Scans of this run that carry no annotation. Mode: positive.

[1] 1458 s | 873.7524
{"mass": [855.605, 635.446, 837.880, 690.507, 856.595, 815.769, 838.875, 599.560, 813.880, 814.670, 844.999, 864.573, 557.460, 600.731, 830.023, 609.821, 590.712, 839.789, 743.554, 705.535, 770.301, 691.395, 576.522, 688.723, 678.575, 427.437, 846.807, 865.316, 683.713, 812.748, 857.413, 495.337, 871.811, 439.466, 827.794, 632.737], "height": [100, 88, 76, 74, 65, 62, 36, 28, 28, 27, 24, 18, 14, 14, 14, 12, 11, 10, 10, 8, 8, 7, 7, 7, 7, 7, 7, 7, 7, 7, 6, 6, 6, 6, 6, 6]}

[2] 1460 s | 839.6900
{"mass": [780.616, 656.624, 655.620, 839.691, 779.613, 654.617, 146.982], "height": [100, 75, 25, 24, 22, 7, 6]}

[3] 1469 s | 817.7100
{"mass": [184.050, 799.774, 185.050, 186.112, 757.630], "height": [100, 29, 25, 10, 3]}

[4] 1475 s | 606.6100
{"mass": [265.272, 264.269, 266.286, 236.238, 283.283, 237.241, 282.280, 588.607, 340.358, 253.272, 252.269, 587.597, 254.249, 606.616, 255.252, 284.288, 341.362, 238.244, 224.238, 250.253, 95.085, 251.257, 225.241, 254.276, 109.101], "height": [100, 87, 29, 24, 24, 23, 22, 19, 12, 12, 11, 8, 6, 6, 6, 4, 4, 4, 3, 3, 3, 3, 3, 3, 2]}

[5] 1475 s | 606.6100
{"mass": [588.597, 587.628, 265.297, 264.310, 266.296, 575.640, 576.606, 236.270, 237.251, 282.275, 283.315, 341.404, 340.390, 284.300, 589.329], "height": [100, 83, 39, 37, 20, 12, 11, 10, 8, 4, 4, 4, 3, 3, 3]}

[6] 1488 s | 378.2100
{"mass": [360.256, 361.170, 99.068, 318.216, 248.184, 343.274, 113.093, 301.190, 115.104, 319.169, 123.111, 141.086, 101.052, 157.020, 359.304, 342.403, 290.221, 125.139, 111.041, 334.126, 139.148, 191.205, 332.182, 226.767, 236.733, 317.016, 272.263, 363.044, 315.200, 121.081, 259.320, 137.121, 280.183, 293.183, 213.172, 250.067], "height": [100, 87, 36, 29, 25, 21, 21, 21, 21, 20, 20, 17, 16, 15, 12, 11, 11, 11, 11, 8, 7, 7, 7, 7, 7, 6, 6, 6, 6, 6, 6, 6, 6, 5, 5, 5]}

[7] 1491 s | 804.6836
{"mass": [184.053, 804.683, 786.812, 745.559, 787.738, 744.624, 566.481], "height": [100, 22, 5, 5, 4, 4, 2]}

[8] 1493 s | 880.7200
{"mass": [184.020, 820.714, 821.716, 597.562, 862.853, 594.565, 579.584, 607.604, 861.923, 598.660, 863.852], "height": [100, 14, 7, 6, 5, 4, 3, 3, 3, 3, 3]}

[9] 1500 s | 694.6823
{"mass": [311.295, 309.279, 676.656, 123.081, 310.309, 97.064, 256.773, 180.957, 572.459, 229.225, 259.806, 231.805, 440.802, 351.988, 223.850], "height": [100, 79, 8, 6, 5, 4, 3, 3, 3, 3, 3, 3, 3, 3, 3]}

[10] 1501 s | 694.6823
{"mass": [676.592, 311.293, 309.237, 677.466, 636.565, 634.476, 658.710, 618.668, 686.039, 635.480, 659.620, 607.338, 385.297, 606.410, 637.384, 455.357, 564.523, 451.292, 667.881, 395.268, 507.440, 509.386, 609.320, 563.258, 581.303, 436.326, 366.420, 663.433, 631.381, 438.313, 297.213, 506.423, 465.402, 678.260, 594.476, 537.467], "height": [100, 45, 32, 26, 24, 13, 13, 11, 10, 9, 6, 6, 5, 5, 4, 4, 4, 4, 3, 3, 3, 3, 3, 3, 3, 3, 3, 3, 3, 3, 3, 3, 3, 2, 2, 2]}

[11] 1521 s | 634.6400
{"mass": [265.272, 264.269, 266.275, 283.283, 282.280, 616.638, 253.272, 252.269, 368.389, 284.285, 634.643, 254.276, 369.393], "height": [100, 77, 28, 23, 17, 17, 12, 10, 9, 7, 5, 4, 3]}

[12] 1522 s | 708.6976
{"mass": [650.670, 663.505, 690.596, 691.504, 632.752, 648.503, 662.664, 664.456, 411.502, 673.559, 451.327, 437.463, 409.304, 620.489, 649.507, 520.233, 652.450, 672.681, 481.341, 651.548, 589.317, 370.742, 623.465, 700.423, 653.807, 452.390, 679.289, 493.380, 603.625, 422.854, 405.268, 575.540, 279.225, 209.010, 309.240, 647.084], "height": [100, 54, 54, 37, 34, 18, 16, 8, 7, 6, 6, 6, 6, 5, 5, 5, 4, 4, 4, 4, 4, 4, 4, 4, 4, 4, 3, 3, 3, 3, 3, 3, 3, 3, 3, 3]}

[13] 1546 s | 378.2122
{"mass": [99.045, 123.080, 97.065, 360.258, 101.060, 115.075, 141.091, 376.692, 295.940, 248.211, 250.230, 279.116, 99.080, 102.106, 121.914], "height": [100, 94, 89, 70, 65, 57, 47, 42, 41, 39, 36, 36, 36, 35, 34]}

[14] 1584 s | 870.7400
{"mass": [853.871, 853.054, 573.579, 599.596, 572.581, 598.600, 574.591, 575.599, 835.866, 601.616, 571.579, 600.623, 597.607], "height": [100, 16, 14, 13, 13, 12, 10, 9, 6, 5, 4, 4, 3]}

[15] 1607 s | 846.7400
{"mass": [829.786, 601.534, 549.478, 548.520, 600.557, 828.978, 547.524, 811.745, 575.514, 599.585, 574.516, 546.519, 550.501, 846.738, 551.517], "height": [100, 26, 25, 24, 19, 12, 11, 6, 5, 5, 4, 3, 2, 2, 2]}

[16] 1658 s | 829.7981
{"mass": [570.548, 523.473, 225.221, 272.297, 95.085, 109.101, 137.133, 111.117, 346.330, 105.105, 432.336, 297.102, 764.985, 219.790, 618.620, 102.086, 135.156, 607.129, 91.996, 136.042], "height": [100, 47, 12, 11, 7, 5, 4, 3, 3, 3, 3, 3, 2, 2, 2, 2, 2, 2, 2, 2]}

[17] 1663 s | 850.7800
{"mass": [551.597, 550.629, 577.614, 576.624, 833.899, 579.595, 578.594, 605.629, 549.539, 604.644, 552.594, 553.597, 575.602, 603.601, 833.290, 815.919], "height": [100, 99, 86, 65, 41, 38, 35, 32, 31, 24, 20, 20, 17, 7, 6, 2]}

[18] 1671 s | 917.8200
{"mass": [900.102, 857.776, 613.632, 647.552, 635.618, 901.032, 661.198, 591.643, 645.816, 617.744, 639.727, 563.551, 843.665, 713.457, 662.100, 881.398, 578.515, 621.552, 693.718, 783.246, 600.471, 575.716, 633.913, 871.879, 729.452, 611.547, 427.131, 683.669, 786.592, 659.694, 855.339, 699.320, 381.319, 732.643, 619.603, 625.500], "height": [100, 74, 73, 72, 54, 44, 28, 27, 23, 22, 21, 19, 18, 17, 17, 16, 16, 15, 15, 14, 14, 14, 13, 13, 13, 13, 12, 12, 12, 11, 11, 10, 10, 10, 10, 9]}

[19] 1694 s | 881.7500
{"mass": [881.757, 599.502, 577.520, 625.517, 603.535, 265.253, 95.085, 239.238, 121.101, 109.101, 97.101, 135.117, 247.242, 149.133], "height": [100, 20, 20, 12, 11, 3, 1, 1, 1, 1, 1, 1, 1, 1]}

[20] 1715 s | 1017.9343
{"mass": [369.363, 649.645, 647.640, 493.506, 565.539, 737.842, 729.831, 661.637, 243.253, 741.767, 287.246], "height": [100, 58, 28, 10, 7, 4, 4, 2, 2, 2, 2]}

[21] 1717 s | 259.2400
{"mass": [259.241, 203.205, 147.102, 189.144, 133.105, 175.157, 161.102, 163.156, 119.054, 95.100, 217.203, 109.107, 231.237, 135.098, 151.112, 107.056, 105.073], "height": [100, 49, 39, 23, 20, 19, 17, 14, 9, 9, 8, 8, 8, 7, 5, 5, 2]}

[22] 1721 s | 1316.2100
{"mass": [1298.921, 1256.288, 1297.654, 920.953, 1278.669, 1171.887, 1271.096, 1255.058, 887.554, 992.074, 1267.114, 946.825, 903.695, 1077.132, 1030.580, 1182.940, 1280.145, 1186.800, 848.694, 1240.153], "height": [100, 82, 61, 50, 40, 40, 36, 35, 34, 30, 23, 20, 18, 18, 14, 11, 10, 10, 7, 5]}

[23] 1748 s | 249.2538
{"mass": [132.078, 118.131, 231.141, 203.172], "height": [100, 33, 10, 2]}

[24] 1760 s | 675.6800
{"mass": [306.245, 305.259, 307.266, 370.368, 371.424, 658.656], "height": [100, 85, 38, 5, 4, 2]}

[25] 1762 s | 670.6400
{"mass": [652.599, 653.479, 303.258, 370.434, 369.356, 371.377, 523.542, 283.267, 611.236, 635.498, 612.436, 311.372, 613.234, 610.381, 312.309, 571.372, 320.728, 251.169, 594.487, 634.478, 387.348, 484.399, 397.296, 532.343, 597.376, 427.336, 625.807, 407.133, 507.298, 539.217, 411.345, 662.998, 453.405, 483.548, 537.367, 339.414], "height": [100, 84, 69, 66, 49, 47, 30, 30, 27, 24, 22, 20, 20, 19, 19, 17, 17, 16, 16, 15, 15, 13, 13, 13, 13, 12, 11, 11, 11, 11, 10, 10, 10, 10, 10, 10]}

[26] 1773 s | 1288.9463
{"mass": [969.754, 967.832, 1271.991, 683.519, 971.826, 985.821, 1271.315, 687.607, 973.780, 685.433, 1270.258, 1089.998, 1161.851, 987.868, 907.705], "height": [100, 47, 34, 18, 18, 10, 8, 4, 4, 4, 3, 3, 3, 2, 2]}

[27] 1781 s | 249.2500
{"mass": [132.105, 118.160, 231.168], "height": [100, 28, 9]}

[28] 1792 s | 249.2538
{"mass": [132.118, 118.126, 231.131, 203.107], "height": [100, 28, 10, 3]}

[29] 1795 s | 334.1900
{"mass": [334.195, 215.128, 104.992, 99.044, 316.191, 101.059, 115.076, 97.064, 113.059, 241.272, 274.179, 123.080, 190.166, 210.992, 91.053, 253.945], "height": [100, 89, 16, 10, 10, 10, 9, 9, 9, 8, 8, 7, 7, 6, 5, 5]}

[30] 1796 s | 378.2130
{"mass": [360.219, 97.064, 123.081, 99.044, 113.059, 115.075, 95.086, 223.022, 110.013], "height": [100, 88, 86, 84, 65, 47, 42, 37, 37]}

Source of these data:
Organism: Homo sapiens
MS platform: LTQ Velos ETD
Method: LC-MS/MS lipidomics, positive mode
Material: blood plasma
Clinical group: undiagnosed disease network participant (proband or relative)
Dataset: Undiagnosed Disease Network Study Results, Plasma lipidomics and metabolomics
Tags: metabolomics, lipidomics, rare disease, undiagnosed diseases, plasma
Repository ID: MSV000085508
